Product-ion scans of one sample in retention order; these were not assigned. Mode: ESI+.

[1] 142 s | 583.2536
285.1792 3
295.1825 3
296.1980 6
297.1216 74
298.2009 2
299.1356 8
539.4048 7
565.3495 8
566.2527 11
583.2584 100

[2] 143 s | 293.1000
132.0648 3
160.0379 100
197.0648 13
215.0692 44
229.0533 2
243.0309 6
247.1572 12
261.0307 40
275.1686 28

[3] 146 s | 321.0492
165.0186 5
195.0348 100
277.2057 11
303.2147 10

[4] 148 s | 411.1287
127.0154 24
151.9891 6
164.9208 6
184.0736 7
197.0565 20
227.0675 100
301.9203 6
348.3781 6
353.0779 19
368.2279 11

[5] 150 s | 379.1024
287.2478 8
319.1564 12
320.9956 100
332.8400 14
343.2521 7
347.2162 9
360.3359 5
361.2644 42
362.2160 7
370.7670 7

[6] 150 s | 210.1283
146.0189 10
149.0785 5
150.0850 18
151.0912 8
151.1233 3
163.1166 4
191.0893 27
192.0955 100
193.1018 46
210.1271 7

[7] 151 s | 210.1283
182.0150 3
191.0870 30
192.0787 100
193.0840 55

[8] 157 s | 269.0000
104.9921 100
182.0577 5
186.9953 33
210.0527 11

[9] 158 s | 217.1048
113.0851 17
114.1448 11
115.0438 17
155.1983 23
157.1377 22
158.1375 27
171.1980 11
174.7955 27
185.1204 15
199.1986 100

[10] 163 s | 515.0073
104.9920 33
186.9952 100
268.9982 45

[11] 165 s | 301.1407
128.9535 1
136.9403 2
139.1113 1
241.0961 1
241.1434 2
245.0771 1
255.1128 7
269.1316 1
283.1039 1
301.1446 100

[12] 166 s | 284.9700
104.9808 7
121.0182 7
187.0080 2
203.0015 100
225.0367 26
226.0411 36
227.0807 11
241.0314 4
267.1714 2

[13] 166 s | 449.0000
104.9920 25
120.9660 51
128.9534 11
177.0673 26
186.9953 46
202.9690 100
203.1739 26
226.9877 25
284.9721 13
285.1764 18

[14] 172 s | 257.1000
88.1095 2
117.1497 9
131.1565 7
159.0638 100
197.2173 3
214.9742 5
229.0923 4
239.2441 17
240.2879 3

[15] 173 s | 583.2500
295.1588 12
296.1372 17
297.1624 100
298.1236 7
299.1230 84
501.1563 5
539.2798 12
540.2698 5
565.2957 12
566.3231 16

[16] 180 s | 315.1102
85.0362 15
153.1869 9
171.1361 5
255.0884 100
256.1950 29
257.0672 5
283.0568 44
287.1543 7
297.0669 33
298.0989 5

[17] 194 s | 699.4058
202.0784 19
216.1235 42
284.1541 83
298.1524 76
402.1148 31
485.2999 66
499.2665 100
567.3815 24
581.3799 26
599.3930 68

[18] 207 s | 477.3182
128.9535 5
164.9204 4
357.1453 4
377.4077 1
392.1548 11
408.4223 1
421.1564 2
450.1996 2
460.1870 2
477.3180 100

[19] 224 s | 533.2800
101.9792 18
259.2526 23
286.9436 21
351.0564 22
368.3509 20
431.4014 21
443.2075 90
475.2425 100
497.3623 36
515.3757 32

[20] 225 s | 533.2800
443.1609 10
451.0178 19
469.2514 23
473.1190 19
475.1188 38
489.0583 10
497.3031 26
501.2651 32
515.3043 100
516.4400 18

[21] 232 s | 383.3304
175.0728 8
247.2434 20
323.0594 25
325.2356 16
327.1763 25
337.3019 12
347.3667 13
355.3046 10
365.2650 100
366.2895 14

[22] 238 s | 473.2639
363.2658 7
409.2973 7
413.2330 17
415.2376 11
417.2776 19
427.4547 15
429.3431 9
437.3605 54
454.5353 11
455.3727 100

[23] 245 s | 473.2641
339.0694 20
381.3643 13
388.8596 26
397.2009 15
413.0034 38
415.0680 40
417.1793 58
427.5227 18
437.1147 55
455.3455 100

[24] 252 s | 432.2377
318.3730 4
320.7582 3
371.8830 6
374.3651 5
377.1025 6
378.3478 13
396.3059 100
413.5067 7
414.3153 93
415.3009 56

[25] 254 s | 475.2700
357.0109 21
359.0295 14
389.9255 12
415.0558 46
416.1445 20
417.0653 19
439.3513 37
456.4185 16
457.3236 100
458.3541 12

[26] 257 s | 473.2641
357.1352 21
391.0863 13
413.2501 22
415.2216 22
417.3503 30
427.1093 11
429.3815 13
437.3529 60
454.4995 18
455.3161 100

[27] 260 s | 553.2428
204.2485 17
257.2096 15
305.3384 15
320.1885 14
403.4370 13
439.1288 56
466.1815 18
495.1912 100
536.1741 14
538.8515 14

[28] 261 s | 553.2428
329.2177 2
433.1413 2
465.1975 28
466.1988 26
492.4123 3
493.2578 3
495.1725 100
534.4310 3
535.3503 13

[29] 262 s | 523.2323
347.3668 5
355.3145 6
441.1350 10
463.2556 16
464.5690 8
465.2668 100
479.0464 7
487.4815 5
504.6114 34
505.5114 40

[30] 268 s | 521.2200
95.0837 7
97.1011 8
139.1107 10
264.2684 64
265.2728 14
280.2626 27
282.2766 14
312.1011 8
502.4973 100
503.5016 56

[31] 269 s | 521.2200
264.2005 21
265.1744 4
279.2401 3
280.3219 4
347.3470 10
461.1063 4
485.4791 5
502.4806 100
503.4482 59
504.1959 5

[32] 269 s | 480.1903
179.0457 3
180.0414 8
274.1179 2
275.0091 5
351.0397 17
369.1828 6
407.1013 100
424.1253 6
463.1639 33
480.1873 7

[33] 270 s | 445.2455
363.0629 10
385.2386 15
387.1002 8
399.3437 11
409.2194 40
417.4267 11
427.3031 100
428.4021 7
429.1748 30
436.7671 8

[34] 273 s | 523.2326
335.2183 7
348.3510 12
355.2525 24
441.0363 12
463.1921 22
465.1888 100
479.3269 8
485.4233 5
504.5013 43
505.3441 40

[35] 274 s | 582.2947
195.0417 24
313.1203 7
369.1823 19
439.1274 64
495.1903 100

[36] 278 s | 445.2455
299.3714 16
362.8880 21
385.2103 41
391.3412 23
399.3984 34
409.3093 45
427.3093 100
428.3784 23
429.1735 36
436.7997 57

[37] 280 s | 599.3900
184.1209 49
216.0804 21
298.1889 100
302.1960 9
385.3274 20
467.3744 11
499.3139 40
539.1293 14
581.3354 8
599.3884 11

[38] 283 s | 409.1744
338.3289 23
349.1801 28
351.2324 6
353.2021 5
363.3709 8
365.4419 11
367.3373 6
390.3910 25
391.3947 100
392.3900 16

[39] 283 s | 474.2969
331.1305 100
387.1928 52
437.3397 2
455.3522 4

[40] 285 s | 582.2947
195.0416 20
283.1112 2
313.1198 8
369.1825 27
379.8768 2
439.1279 60
494.1740 3
495.1902 100
563.3668 20
564.3713 12

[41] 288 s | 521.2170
264.2343 20
265.2968 5
279.2589 11
280.3220 8
346.2761 6
347.2744 31
461.1717 6
485.3872 6
502.5063 100
503.4472 67

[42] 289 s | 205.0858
109.0899 6
117.0819 5
135.1136 10
145.0170 3
149.0207 100
149.9056 2
187.1632 31

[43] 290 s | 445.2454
113.1016 35
123.9507 36
138.9374 30
189.9005 29
266.0017 34
283.8669 40
311.8282 31
409.3140 55
427.3214 100

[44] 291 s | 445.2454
315.2115 6
362.9609 9
385.2351 13
387.1353 8
401.2507 8
409.3318 23
427.2810 100
428.4872 8
429.1581 19
436.7652 8

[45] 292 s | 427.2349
111.0435 41
128.9537 70
138.9181 31
262.9817 80
318.9004 40
342.7593 28
344.8789 41
381.3193 34
409.3129 100
422.8708 30

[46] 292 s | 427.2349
269.2902 25
287.2256 16
315.2707 13
345.1036 27
367.2502 22
369.1985 18
391.4020 19
409.3172 100
410.3849 13
419.0210 6

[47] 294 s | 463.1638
274.9258 10
313.2552 5
363.3625 7
399.2962 4
403.1108 14
407.0528 32
417.3189 9
427.3091 27
444.3311 10
445.2636 100

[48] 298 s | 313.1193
174.9674 32
216.1913 11
227.0872 9
239.2250 7
253.2834 8
257.0951 100
271.2287 15
283.1526 8
295.2828 23
296.3236 8

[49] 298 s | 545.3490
226.1053 6
323.1531 8
327.6520 6
359.1863 12
375.1819 60
377.1971 100
395.2078 35
399.2066 6
480.0566 7
527.3027 24

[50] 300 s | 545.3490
375.2502 22
377.3127 18
462.9977 14
485.2016 27
487.4113 18
501.5242 19
509.4171 14
526.7363 13
527.4123 100
528.5351 23

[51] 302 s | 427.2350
269.2188 24
287.3080 7
315.3747 11
345.0819 18
367.2620 9
369.1129 10
391.3899 33
409.2990 100
410.3902 6
418.7405 6

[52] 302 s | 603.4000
128.9547 29
164.9214 32
269.2295 20
287.2374 30
545.3142 100
547.1152 31
576.3560 19
584.5778 23
585.2751 24
585.5801 19

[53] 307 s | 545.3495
96.0809 21
202.8767 13
237.8119 11
256.0412 14
264.9623 13
375.1812 96
377.1968 100
395.2080 46
483.3023 12
527.3007 72

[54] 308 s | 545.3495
375.0996 31
377.1824 23
463.0547 11
485.2760 21
487.1659 12
501.3217 16
509.4655 14
526.5381 16
527.3868 100
545.3418 89

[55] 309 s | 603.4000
106.8655 22
120.8516 21
200.2386 21
225.0265 23
287.2398 29
368.8278 26
371.3865 21
390.6639 23
545.3102 100
547.1160 80

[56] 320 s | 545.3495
375.1877 13
463.2392 11
485.1231 14
487.2898 40
501.2977 28
509.4048 29
526.5117 20
527.3854 93
528.3508 21
545.3511 100

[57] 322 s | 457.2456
177.1078 7
261.1208 8
343.2577 8
399.3355 21
410.3149 12
411.3467 9
413.3275 7
438.4221 8
439.2961 100
448.0095 6

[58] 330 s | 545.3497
184.1611 17
371.0841 10
397.4276 13
460.2263 15
485.1983 20
487.3297 26
500.9439 22
509.6994 26
527.4165 100
528.3813 15

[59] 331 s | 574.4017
104.1071 15
184.0728 43
262.2565 8
357.1413 9
365.3909 7
375.1711 100
377.1974 13
421.4307 7
431.2349 72
487.2983 17

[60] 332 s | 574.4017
431.1982 29
487.2471 100
489.0428 10
492.9528 10
515.4084 14
516.3774 13
517.2323 10
555.4548 22
556.4091 93
557.3492 44

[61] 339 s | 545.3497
277.3039 13
323.1531 13
403.2426 13
463.1261 18
485.2526 19
487.3128 13
501.2659 23
519.8981 13
526.6027 14
527.5203 100

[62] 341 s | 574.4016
299.2901 9
431.2806 26
487.3169 100
514.3869 14
515.4362 19
516.2960 10
520.5894 8
555.4374 22
556.4269 74
557.4187 42

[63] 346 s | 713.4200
216.0613 53
298.1489 84
416.1743 7
499.2640 100
500.2938 7
538.3015 6
581.3502 30
582.3686 6
653.2122 5
713.4184 10

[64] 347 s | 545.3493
360.0030 14
463.4751 10
485.3622 9
489.4401 12
501.1389 10
503.1079 24
509.1999 23
526.5334 24
527.5165 100
528.4339 16

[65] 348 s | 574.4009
139.1116 6
375.1715 100
377.1967 33
378.1986 7
395.2084 13
431.2339 63
485.2029 7
487.2961 18
514.2891 6
556.4443 6

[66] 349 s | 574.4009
377.1180 8
431.1842 29
485.1983 9
486.4991 10
487.2893 100
514.3120 6
516.3229 7
555.4045 24
556.4304 50
557.3379 36

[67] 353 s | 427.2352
129.0825 12
269.1079 37
287.2534 14
315.2525 22
345.1511 53
369.1089 24
383.2853 19
391.3572 11
409.3659 100
410.2881 20

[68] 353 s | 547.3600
95.0851 57
262.2520 37
279.2320 44
305.1397 46
323.1537 65
371.1641 49
377.1955 43
455.1876 54
528.5141 100
529.4211 40

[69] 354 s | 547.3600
323.1665 10
433.4229 7
455.2613 7
487.1278 14
493.4742 6
511.4689 22
528.6594 20
529.4208 100
530.4203 29
538.3600 20

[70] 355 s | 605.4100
128.9532 53
150.1230 33
155.0112 42
263.0241 36
339.2503 80
348.6895 30
493.3621 44
523.2814 48
547.3338 100
587.3461 58

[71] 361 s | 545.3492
186.1225 11
383.1500 14
407.4639 11
483.1942 21
484.3423 11
487.1384 20
501.2820 18
526.5288 32
527.4879 100
528.4710 10

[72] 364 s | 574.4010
319.1109 4
375.1716 100
377.1968 31
378.1955 7
395.2070 17
431.2349 71
455.1872 3
487.2971 18
555.4362 5
556.4490 3

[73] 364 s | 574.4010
375.1604 5
377.1389 8
431.1582 28
487.2396 100
514.2009 4
555.4713 9
556.4237 9
557.4033 3

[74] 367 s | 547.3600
279.2804 7
389.4011 8
433.3277 7
435.4599 7
487.3794 32
488.3386 21
511.6143 18
528.5306 29
529.4424 100
530.4838 16

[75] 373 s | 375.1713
263.0467 56
319.1092 100
375.1717 47

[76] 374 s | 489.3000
209.1146 11
266.1241 9
320.1122 8
375.1754 8
376.1749 60
377.1775 100
432.2362 9
433.2401 33
471.3410 21
471.3835 19

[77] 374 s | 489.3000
303.2252 5
376.1869 7
377.2664 15
431.2039 6
432.2776 33
433.2397 100
445.4000 5
453.4081 3
471.3841 30
472.3257 9

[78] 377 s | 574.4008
375.3122 22
377.3662 18
378.2437 14
431.3023 22
487.2999 73
490.3408 42
516.3928 51
555.5040 64
556.4891 100
557.5104 49

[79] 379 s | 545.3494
183.9750 38
437.2346 12
486.5210 15
487.2755 22
491.4322 17
501.4708 18
509.3704 16
526.4338 19
527.4030 100
528.4433 18

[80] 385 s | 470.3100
104.0662 8
184.0764 15
185.0570 8
186.0208 6
424.3309 10
434.3644 31
442.3416 7
451.3378 18
452.3111 100
453.2950 13

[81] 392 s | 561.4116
281.1709 1
337.1756 20
339.1770 8
501.3318 2
503.3554 1
525.3602 2
542.4194 2
543.3671 23
544.3610 5
561.4069 100

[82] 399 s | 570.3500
104.1067 42
105.1101 12
124.9996 3
167.9796 3
184.0731 100
185.0768 33
186.0775 18
509.2035 5
552.3369 6
570.3466 8

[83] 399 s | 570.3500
184.0273 28
185.0329 9
186.0189 2
550.3869 3
551.3387 100
552.3201 83
553.4402 4

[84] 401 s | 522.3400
104.1067 4
111.0435 4
184.0732 100
185.0769 38
186.0777 28
457.4049 5
458.4073 15
468.3916 7
486.4016 7
504.4125 4

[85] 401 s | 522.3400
184.0399 74
185.0408 32
186.0295 21
457.3646 9
458.3857 7
467.3446 8
485.3796 13
486.3783 12
503.4022 23
504.3355 100

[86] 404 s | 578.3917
421.3449 3
519.4163 5
520.2824 100
523.1566 8
541.4915 5
542.4992 6
559.4218 48
560.4739 72
561.5063 14
569.5732 3

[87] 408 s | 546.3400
104.1067 43
105.1101 12
124.9997 3
184.0731 100
185.0767 37
186.0776 23
528.3345 11
546.3450 19

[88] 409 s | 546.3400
184.0580 28
185.0613 10
186.1178 4
526.4050 4
527.3689 58
528.3593 100
529.3580 5

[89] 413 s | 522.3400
104.1067 44
105.1100 14
184.0732 100
185.0768 36
186.0775 23
457.4035 6
458.4077 7
486.4012 5
504.3356 15
522.3457 47

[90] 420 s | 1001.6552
464.3066 13
482.3049 76
496.3422 4
502.3171 12
520.3058 100
534.3810 6
585.3897 23
623.4212 31

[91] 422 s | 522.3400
104.1067 44
105.1100 15
184.0732 100
185.0769 40
186.0777 26
339.2829 2
461.2035 3
504.3350 11
522.3456 25

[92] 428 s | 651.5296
355.2549 10
520.3810 20
569.4122 15
591.2748 17
593.4393 64
605.5396 9
607.4031 18
608.3011 14
619.4180 17
633.5005 100

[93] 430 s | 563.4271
247.1668 12
339.2502 100
563.4276 27

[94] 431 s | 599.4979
95.0811 12
100.9939 12
192.1824 9
257.1336 11
273.1798 100
279.3111 11
318.2131 22
375.1850 15
537.8628 10
581.3339 17

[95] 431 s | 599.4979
273.1956 33
318.1522 9
319.2003 12
375.1217 38
457.4340 11
538.3235 16
539.2651 13
580.4293 11
581.4695 100
582.3895 18

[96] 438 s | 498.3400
104.1067 4
184.0732 100
185.0769 42
186.0777 32
480.3351 3
498.3465 3

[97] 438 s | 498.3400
184.0146 90
185.0068 40
186.0258 26
478.3681 5
479.3358 36
480.2880 100

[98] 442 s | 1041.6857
104.1067 16
124.9996 3
184.0731 100
496.3398 4
528.3442 4
546.3549 21

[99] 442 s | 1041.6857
478.3116 8
496.2917 67
510.3170 4
518.2858 2
528.3074 15
546.3336 100
560.3557 7
599.4251 26
729.4514 8

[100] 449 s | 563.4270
283.1390 11
339.2159 100
545.4102 4
563.4206 16

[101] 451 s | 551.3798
146.9818 100
346.3332 55
368.3148 5
492.3072 97
508.2524 3
551.3812 22

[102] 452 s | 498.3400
104.1068 42
105.1101 13
184.0732 100
185.0769 38
186.0777 24
479.3332 3
480.3356 10
498.3459 23

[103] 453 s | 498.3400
104.0683 8
105.0867 3
184.0843 33
185.1000 11
186.0935 5
478.4206 5
479.3662 100
480.3478 80

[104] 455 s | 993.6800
104.1068 66
105.1101 12
184.0733 100
185.0770 19
478.3294 8
479.3327 12
480.3359 7
496.3399 46
497.3433 68
498.3460 46

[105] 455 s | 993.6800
478.4006 11
479.4033 16
480.3876 10
496.3917 70
497.3888 100
498.3607 64
511.4059 6
599.4827 17
600.4893 33
601.4977 27

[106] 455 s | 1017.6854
104.1068 15
124.9997 3
184.0731 100
478.3289 5
496.3394 26
522.3551 6

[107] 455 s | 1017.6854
478.3165 15
496.3173 94
504.3301 12
510.3372 7
522.3375 100
536.3542 7
625.4510 36
679.3711 7
958.5875 3

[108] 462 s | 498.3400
104.1067 44
105.1100 14
124.9996 2
184.0732 100
185.0769 41
186.0777 28
315.2791 3
480.3350 11
498.3457 18

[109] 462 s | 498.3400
104.1096 5
105.1209 3
184.1098 21
185.0887 8
186.0718 6
478.4388 4
479.3896 35
480.3832 100

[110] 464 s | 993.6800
104.1067 65
105.1100 12
184.0732 100
185.0768 19
478.3282 8
479.3321 12
480.3356 7
496.3396 45
497.3429 63
498.3455 43

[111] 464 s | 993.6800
478.3923 13
479.4213 18
480.3530 11
496.3911 81
497.3782 100
498.3973 71
511.3962 9
599.5406 21
600.5076 36
601.5408 38

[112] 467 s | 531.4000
184.0723 26
185.0893 11
186.0810 5
511.4604 4
512.4656 40
513.4402 100

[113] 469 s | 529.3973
104.1067 39
105.1100 9
184.0731 100
185.0768 23
258.1099 2
347.3359 3
512.3918 11

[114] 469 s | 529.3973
184.0278 23
185.0152 5
511.4071 12
512.3637 100

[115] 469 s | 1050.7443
104.1067 58
124.9997 3
184.0731 100
258.1099 3
504.3442 9
511.3882 10
522.3550 49
529.3988 50

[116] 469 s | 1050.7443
504.3441 15
511.3597 16
522.3383 94
523.3739 3
528.4899 3
529.3776 100
536.3544 7
543.3838 7
625.4056 29
632.4946 31

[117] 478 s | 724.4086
94.9708 3
262.1427 2
268.1642 3
413.1628 3
525.1803 20
581.2425 100
637.3058 46
658.6424 3

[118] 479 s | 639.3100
337.0235 3
338.0264 3
393.0858 5
394.0893 8
395.0913 7
526.1837 14
527.1860 29
582.2462 24
583.2488 100
639.3112 15

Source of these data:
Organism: Homo sapiens
Instrument: LTQ Velos ETD
Sample: clinical group: undiagnosed disease network participant (proband or relative); method: LC-MS/MS lipidomics, positive mode; material: blood plasma
Title: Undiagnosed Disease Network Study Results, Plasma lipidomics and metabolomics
